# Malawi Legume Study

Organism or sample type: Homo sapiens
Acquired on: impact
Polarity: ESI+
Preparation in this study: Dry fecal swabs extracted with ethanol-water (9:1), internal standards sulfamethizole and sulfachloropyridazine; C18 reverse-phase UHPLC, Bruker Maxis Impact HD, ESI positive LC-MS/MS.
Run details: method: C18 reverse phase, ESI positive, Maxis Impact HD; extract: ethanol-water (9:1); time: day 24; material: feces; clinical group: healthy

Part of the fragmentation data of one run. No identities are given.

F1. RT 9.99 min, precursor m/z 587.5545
strong (>30%): 587.549
medium (5-30%): 99.080 126.028 195.971 494.908 526.369 584.560 585.261 585.301 585.609 586.047
weak (<5%): 158.037 299.083 365.108 383.276 391.051 406.085 423.333

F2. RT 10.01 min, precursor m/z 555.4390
strong (>30%): 553.345 555.446
medium (5-30%): 87.042 203.119 218.925 226.121 319.172 320.968 327.200 327.234 328.223 420.937 457.399 534.521 540.637 552.639 553.259 553.842

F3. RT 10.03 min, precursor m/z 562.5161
strong (>30%): 559.369 559.522 560.383 560.523 562.515
medium (5-30%): 78.989 140.037 158.962 209.156 226.949 264.270 411.276 476.066 515.323 558.561 559.272 559.476 559.869

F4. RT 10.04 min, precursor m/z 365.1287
strong (>30%): 90.977 158.964 226.954 363.181
medium (5-30%): 82.944 85.074 90.961 125.095 173.079 195.098 221.031 236.992 243.077 305.200 309.117 322.107 363.036 363.261

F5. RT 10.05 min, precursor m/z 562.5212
strong (>30%): 559.378 559.511 560.386 560.522 562.515
medium (5-30%): 138.041 185.892 202.982 216.131 227.150 256.268 282.284 457.277 515.314 528.322 559.478 559.879 560.482

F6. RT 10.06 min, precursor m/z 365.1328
strong (>30%): 365.136
medium (5-30%): 90.974 158.963 207.111 226.950 348.269
weak (<5%): 87.975 124.083 205.074 223.094 233.114 255.120 291.153 295.158 305.174 334.988 350.309 363.256

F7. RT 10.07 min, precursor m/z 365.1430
strong (>30%): 90.977 97.066 137.057 157.082 158.967 164.008 168.030 178.119 194.043 225.070 226.954 253.114 253.932 279.088 363.150 363.182
medium (5-30%): 91.979 277.212

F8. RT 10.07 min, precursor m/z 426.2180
strong (>30%): 87.980 105.002 122.987 165.086 179.104 181.086 235.146 237.140 277.177 283.171 295.150 299.726 364.218 379.308 423.478 424.186 424.480 426.223

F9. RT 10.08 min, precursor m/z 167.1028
strong (>30%): 124.086
medium (5-30%): 125.073 125.088 167.100
weak (<5%): 84.046 124.011 126.095 148.090 149.087 150.061

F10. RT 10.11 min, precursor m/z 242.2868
strong (>30%): 242.284
medium (5-30%): 85.101 90.978 108.989 118.968 132.082 152.947 185.163 195.969
weak (<5%): 187.082

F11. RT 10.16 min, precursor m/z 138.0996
strong (>30%): 138.100
medium (5-30%): 81.059 94.063 120.079 121.083 122.080

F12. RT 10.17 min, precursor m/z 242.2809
strong (>30%): 242.284
medium (5-30%): 87.976 90.973
weak (<5%): 118.970 161.100 186.222 188.085 195.971 200.093

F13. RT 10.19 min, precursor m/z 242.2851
strong (>30%): 242.286
medium (5-30%): 175.042 198.130 202.148
weak (<5%): 104.008 106.948 107.968 130.969 152.963 172.068 185.106 187.112 195.949 196.978 214.134 224.087

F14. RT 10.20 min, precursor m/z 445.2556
strong (>30%): 443.232 443.264 443.334
medium (5-30%): 89.058 148.996 158.968 187.038 222.074 243.934 255.065 255.123 259.029 263.956 283.156 331.945 387.182 399.227 399.279

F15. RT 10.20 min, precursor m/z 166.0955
strong (>30%): 124.086 166.098
medium (5-30%): 125.070 125.089 149.075
weak (<5%): 83.059 84.046 107.060 148.087

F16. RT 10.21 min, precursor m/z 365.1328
strong (>30%): 90.977 148.010 158.964 188.964 226.957 245.115 363.171
medium (5-30%): 163.073 169.046 172.973 188.122 228.960 265.154 275.165 305.149 308.183 338.158 345.194

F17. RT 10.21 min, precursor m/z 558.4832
strong (>30%): 558.491
medium (5-30%): 140.974 141.050 147.118 288.165 294.928 321.135 353.238 355.048 367.210 414.080 420.787 425.193 515.317 555.299 555.429 555.550 556.375

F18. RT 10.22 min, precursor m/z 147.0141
strong (>30%): 123.964
medium (5-30%): 133.962
weak (<5%): 107.062 109.078 121.967 134.963 144.980

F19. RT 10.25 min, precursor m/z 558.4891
strong (>30%): 87.044 121.104 170.032 191.144 222.127 283.172 295.154 346.944 377.206 398.992 498.217 515.326 541.497 554.287 555.438 556.396 556.565 558.495

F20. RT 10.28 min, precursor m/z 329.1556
strong (>30%): 329.157
medium (5-30%): 90.974 109.074 125.022 137.056 149.057 165.090 190.025 192.006 207.118 213.980 256.127 257.123 268.115 268.191 283.148 327.138 327.248

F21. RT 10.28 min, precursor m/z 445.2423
strong (>30%): 443.332 445.237
medium (5-30%): 139.180 140.976 149.104 165.089 197.080 233.024 253.139 294.977 311.970 312.182 392.170 399.236 400.237 443.221 443.251 443.298

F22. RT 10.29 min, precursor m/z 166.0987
strong (>30%): 124.086 166.099
medium (5-30%): 125.085
weak (<5%): 83.059 112.086 130.036 139.092 149.077 150.071

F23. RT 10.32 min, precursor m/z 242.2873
strong (>30%): 86.994 90.975 99.104 100.074 142.152 172.089 195.968 202.132 204.088 216.126

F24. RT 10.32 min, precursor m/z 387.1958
strong (>30%): 385.256 387.198
medium (5-30%): 152.003 168.037 191.017 209.119 258.018 341.192 342.012 385.149 385.213
weak (<5%): 105.003 109.106 150.982 184.983 218.921 226.069 331.169

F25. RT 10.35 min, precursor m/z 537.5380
strong (>30%): 282.280 283.280
medium (5-30%): 125.932 226.951 233.033 281.295 282.243 283.252 284.288 299.304 300.318 310.310 310.947 321.913 353.191 399.931 466.287 496.973

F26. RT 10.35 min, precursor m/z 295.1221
strong (>30%): 90.975 158.963 226.950
medium (5-30%): 83.084 147.090 162.997 179.067 196.097 198.112 199.116 224.119 228.954 236.117 254.044 272.015 293.135
weak (<5%): 226.983 279.137

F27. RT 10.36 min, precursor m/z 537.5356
strong (>30%): 282.281 537.538
medium (5-30%): 281.295 283.256 283.285 299.305 300.311 535.379
weak (<5%): 124.046 191.018 211.108 223.106 251.103 301.004 310.310 468.980 534.478 535.267

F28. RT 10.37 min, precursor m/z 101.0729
strong (>30%): 101.070
weak (<5%): 83.090

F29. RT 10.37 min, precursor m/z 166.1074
strong (>30%): 124.086
medium (5-30%): 123.089 125.085 148.087 164.124
weak (<5%): 82.027 107.049 109.078 110.046 121.074 121.973 132.051 149.086 151.013

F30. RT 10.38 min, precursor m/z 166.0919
strong (>30%): 124.086
medium (5-30%): 83.062 125.072
weak (<5%): 82.025 84.045 110.068 112.150 123.093 124.039 136.099 148.086 149.087

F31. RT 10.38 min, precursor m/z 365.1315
strong (>30%): 90.979 101.061 226.942 363.181 363.224 363.248
medium (5-30%): 87.043 95.089 108.984 175.094 193.084 219.100 227.964 229.009 236.057 295.117 298.977 305.134

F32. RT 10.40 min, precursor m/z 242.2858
strong (>30%): 242.285
weak (<5%): 156.062 213.109 214.125 226.118

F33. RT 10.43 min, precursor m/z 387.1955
strong (>30%): 385.261 387.199
medium (5-30%): 90.980 137.060 147.013 169.036 170.013 173.987 177.093 193.100 195.969 255.054 281.111 317.218 319.003 339.225 342.014 385.170

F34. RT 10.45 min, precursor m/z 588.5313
strong (>30%): 588.536
medium (5-30%): 132.120 184.874 233.023 475.001 494.886 585.643 586.410
weak (<5%): 87.043 147.022 195.970 235.941 257.073 264.267 297.120 368.951 386.960 480.278

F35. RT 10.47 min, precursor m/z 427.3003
strong (>30%): 427.301
medium (5-30%): 87.973 90.975 101.076 135.086 158.962 172.982 205.994 215.141 226.958 237.012 253.127 365.993 381.287 425.132 425.193 425.249 425.287

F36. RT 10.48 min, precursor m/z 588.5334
strong (>30%): 588.539
medium (5-30%): 213.983 237.110 251.123 253.113 260.952 281.066 315.194 341.159 368.959 521.395 523.292 540.543 570.242 571.447 586.927
weak (<5%): 137.055 216.924
